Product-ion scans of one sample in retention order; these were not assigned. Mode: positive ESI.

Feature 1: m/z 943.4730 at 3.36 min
141.1035/8.8%
187.0651/8.9%
245.1337/9.0%
284.1271/10.7%
285.1281/9.3%
318.1347/13.1%
341.2172/9.3%
369.2083/12.8%
376.1816/11.0%
377.1797/10.1%
397.2057/20.6%
398.1978/9.4%
410.3175/9.5%
426.2731/9.8%
472.2416/32.0%
488.2457/11.0%
492.4333/9.8%
496.2769/9.2%
512.2415/12.2%
610.3173/30.4%
611.3136/9.3%
625.3149/21.0%
626.3218/16.5%
642.3378/9.5%
652.4238/10.7%
659.2649/8.9%
681.4065/9.6%
709.3962/15.3%
710.3820/18.1%
730.3624/89.3%
730.4478/12.6%
731.3653/21.9%
732.3587/11.2%
838.4268/15.5%
839.4177/19.8%
943.4695/100.0%

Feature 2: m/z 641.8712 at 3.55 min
86.0957/6.7%
127.0867/7.7%
129.1033/6.9%
136.0744/10.2%
141.0675/7.1%
147.0729/19.4%
189.1180/7.0%
218.0834/7.7%
226.1201/9.9%
227.1005/12.3%
228.9844/7.6%
229.1553/15.7%
230.1142/12.3%
230.1621/9.4%
244.1296/100.0%
245.1291/19.7%
246.1438/10.3%
256.1435/7.5%
279.1444/6.9%
284.1397/10.6%
312.2011/7.6%
314.1689/12.5%
344.2265/6.8%
361.1761/8.2%
377.1779/10.6%
399.1690/16.4%
400.1650/7.6%
416.1909/9.3%
440.2484/11.8%
460.2443/7.0%
503.2458/9.7%
527.2245/8.9%
530.8082/7.0%
537.3687/12.5%
626.3555/7.4%
628.3222/6.7%

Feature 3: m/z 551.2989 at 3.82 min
110.0680/5.1%
116.0692/12.9%
120.0637/4.8%
121.0818/4.9%
155.1197/6.6%
171.0746/5.6%
183.1490/7.5%
186.1235/12.8%
188.8996/4.8%
200.1405/24.2%
201.1210/5.4%
214.1180/5.3%
215.1388/19.2%
216.8787/4.6%
217.1192/9.0%
222.1164/8.5%
226.1627/4.7%
228.1347/18.2%
229.1538/12.9%
247.1118/17.1%
249.0995/4.7%
285.1465/4.6%
299.1410/4.9%
322.1639/5.0%
325.1825/8.5%
326.2077/100.0%
327.2088/12.3%
389.2138/4.7%
417.7375/7.5%
427.2524/6.5%
437.7349/13.5%
438.2416/10.1%
447.2428/6.3%
475.2235/6.2%
481.7306/4.7%
504.9477/4.9%

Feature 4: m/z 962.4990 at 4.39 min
141.1062/10.4%
211.1552/10.2%
227.1046/11.7%
244.1300/15.3%
245.1309/20.6%
326.1688/19.1%
327.2214/11.9%
409.1916/10.2%
428.2102/14.1%
473.2411/12.7%
488.2261/10.5%
542.2890/12.3%
548.2709/71.5%
548.3563/13.8%
549.2793/27.6%
549.4089/10.2%
570.2900/28.4%
571.3005/13.8%
595.3375/9.9%
642.3455/13.2%
712.4012/12.9%
716.4538/10.2%
717.3765/10.7%
724.5378/10.4%
740.4012/29.8%
741.4014/31.6%
767.9280/12.1%
790.9485/10.7%
792.3963/77.9%
793.3945/53.2%
794.4073/20.9%
887.4687/11.0%
888.4753/10.8%
927.4310/11.3%
960.5376/12.7%
962.5017/100.0%

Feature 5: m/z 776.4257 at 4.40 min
120.0780/8.7%
129.1075/7.9%
217.0811/7.7%
229.1524/18.7%
230.1182/13.1%
245.1127/100.0%
246.1190/11.0%
296.2295/9.5%
331.1619/10.2%
342.2422/7.9%
356.2012/10.0%
373.1747/7.9%
395.2622/8.7%
427.2531/7.9%
437.8454/8.9%
527.2876/8.3%
583.3262/25.2%
584.3245/8.2%
608.3439/8.7%
624.3622/7.6%
625.3773/9.5%
626.3474/24.6%
627.3646/8.5%
628.3456/7.5%
671.2025/7.5%
681.3994/11.0%
683.3763/8.3%
697.4531/10.1%
707.4135/21.6%
707.4913/9.2%
708.4323/10.6%
711.3813/7.8%
725.4188/66.6%
726.4221/22.8%
755.3154/9.1%
774.4067/7.7%

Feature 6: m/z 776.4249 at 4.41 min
147.0737/9.1%
169.0981/8.9%
185.0317/7.2%
215.1472/8.3%
215.1725/7.9%
230.1113/16.7%
244.1266/12.6%
245.1133/100.0%
246.1178/13.3%
287.1542/8.5%
298.2273/8.6%
343.1767/10.7%
357.2119/10.3%
373.1763/8.9%
399.1959/8.3%
405.1719/7.6%
453.2694/7.8%
455.2675/7.3%
473.2748/7.3%
561.1520/8.4%
583.3297/27.6%
607.3337/7.4%
608.3354/12.2%
626.3463/16.0%
627.3543/13.8%
659.3116/7.2%
689.8497/7.9%
691.4066/9.3%
707.4090/9.4%
708.4122/10.6%
722.3930/7.8%
725.4145/57.1%
726.2611/7.6%
726.4209/16.9%
727.4324/9.1%
774.4006/7.6%

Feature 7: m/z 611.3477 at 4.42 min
86.1007/7.3%
101.0686/7.8%
116.0697/12.6%
120.0764/8.3%
148.0605/15.1%
153.8152/7.3%
157.1741/7.3%
159.8069/7.3%
195.1083/7.6%
197.1271/15.4%
213.1593/13.4%
217.9663/7.9%
227.1023/8.5%
227.1715/7.8%
230.1092/12.6%
237.1483/7.5%
245.1122/100.0%
246.1172/14.8%
246.1478/8.8%
247.1519/7.6%
254.1418/7.6%
295.1944/16.5%
295.6855/7.5%
296.1976/15.9%
297.2291/8.8%
303.1532/7.6%
342.1798/8.2%
368.7135/8.4%
392.1967/9.2%
455.2652/9.5%
492.3196/9.8%
496.2571/7.9%
509.6628/7.8%
556.3356/8.1%
583.3214/21.1%
586.6912/7.9%

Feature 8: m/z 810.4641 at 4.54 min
148.0659/3.4%
195.1089/3.5%
216.1512/3.7%
228.1384/5.1%
229.1558/4.5%
245.1304/3.3%
263.1399/10.8%
272.0570/3.5%
313.2169/3.1%
325.2463/3.4%
344.1906/3.0%
360.1902/100.0%
360.2646/4.5%
361.1965/30.0%
362.1953/7.1%
368.1899/3.2%
416.4849/3.1%
440.2599/3.3%
459.2562/6.6%
460.2620/3.0%
478.3001/3.3%
525.2167/3.2%
623.1203/3.2%
637.6794/4.0%
637.7297/3.6%
654.1139/3.3%
683.3655/3.2%
719.2477/4.1%
760.8410/3.2%

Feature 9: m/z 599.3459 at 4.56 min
119.0797/6.5%
120.0804/4.7%
126.0510/4.7%
197.1269/5.7%
213.0861/6.5%
220.8277/4.5%
230.1122/24.8%
230.1631/5.2%
231.1110/5.6%
280.1706/7.4%
296.1940/15.4%
297.1117/4.6%
314.1867/8.4%
331.1630/18.6%
342.1783/7.7%
353.1870/4.5%
360.1893/4.5%
363.2075/8.6%
376.2220/15.7%
377.2217/7.4%
395.2574/6.4%
411.7555/5.6%
412.2357/8.5%
430.2276/6.5%
431.2289/5.1%
457.2721/4.9%
473.2758/100.0%
474.2780/45.4%
475.2807/6.3%
492.3264/7.9%
508.2771/6.4%
509.2684/6.3%
521.0242/4.5%
528.4925/4.5%
572.3425/4.6%
586.2849/4.7%

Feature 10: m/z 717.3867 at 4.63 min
84.0458/11.3%
87.0520/10.3%
137.0872/11.2%
185.1637/10.6%
200.1417/20.2%
201.1008/14.0%
201.1318/12.4%
214.1234/12.4%
221.9962/10.8%
228.1299/15.4%
229.1510/9.8%
230.1136/29.7%
245.0649/11.7%
245.1119/100.0%
246.1169/11.3%
261.1352/10.3%
295.7017/12.4%
328.2106/9.9%
330.1980/10.3%
344.1794/19.2%
360.1927/9.9%
381.2072/10.1%
409.2101/16.9%
415.2100/9.9%
439.2194/12.4%
455.2722/13.8%
472.2888/11.9%
507.2631/10.6%
508.2727/25.7%
555.3189/14.0%
579.5753/11.2%
583.3248/43.8%
591.2244/10.3%
606.4847/11.3%
631.3047/16.7%
657.1982/10.6%

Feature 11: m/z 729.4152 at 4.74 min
132.1062/13.9%
199.1078/33.3%
200.1390/39.0%
212.1085/15.5%
227.1046/14.4%
228.1349/20.3%
229.1567/21.6%
230.1338/15.7%
245.1134/18.3%
313.2107/13.9%
314.1836/17.9%
326.1681/14.4%
341.1947/13.9%
342.1790/24.4%
342.6936/17.4%
344.1817/100.0%
345.1791/33.3%
374.1944/16.8%
404.1523/15.9%
405.7164/14.6%
454.7481/17.2%
455.2514/16.1%
467.7806/17.0%
472.2515/27.9%
473.2660/14.8%
516.8163/16.1%
517.3148/20.9%
531.3149/20.9%
580.8443/22.9%
583.3251/46.4%
584.3288/43.4%
585.3279/16.1%
638.3487/21.1%
639.3589/15.0%
642.3785/14.2%
682.3871/17.7%

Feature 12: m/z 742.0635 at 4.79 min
103.1171/15.2%
155.1162/18.7%
174.1289/14.2%
183.1172/17.4%
185.1178/15.2%
200.1377/100.0%
201.1167/14.2%
201.1442/16.3%
228.1375/56.4%
245.1133/21.0%
252.1264/13.3%
326.2149/13.3%
337.1920/12.9%
344.1792/12.7%
345.1808/14.0%
408.1734/13.3%
455.2638/14.6%
473.2698/17.6%
474.7503/15.9%
475.2448/13.3%
475.7470/13.7%
496.2791/13.5%
506.8380/14.4%
535.3240/12.9%
583.3311/14.4%
624.8929/13.7%
642.3009/13.5%
666.0200/26.8%
666.3513/15.2%
666.6909/17.2%
667.0372/14.0%
669.0027/13.7%
683.3835/12.9%
706.2080/13.7%
730.7180/14.0%
737.4181/16.3%

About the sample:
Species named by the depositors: Homo sapiens
MS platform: maXis
Preparation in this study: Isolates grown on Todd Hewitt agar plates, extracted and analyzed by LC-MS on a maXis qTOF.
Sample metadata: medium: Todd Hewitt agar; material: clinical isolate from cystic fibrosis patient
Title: CF Strains Todd Hewitt Agar
Tags: Cystic fibrosis, bacterial isolates
Repository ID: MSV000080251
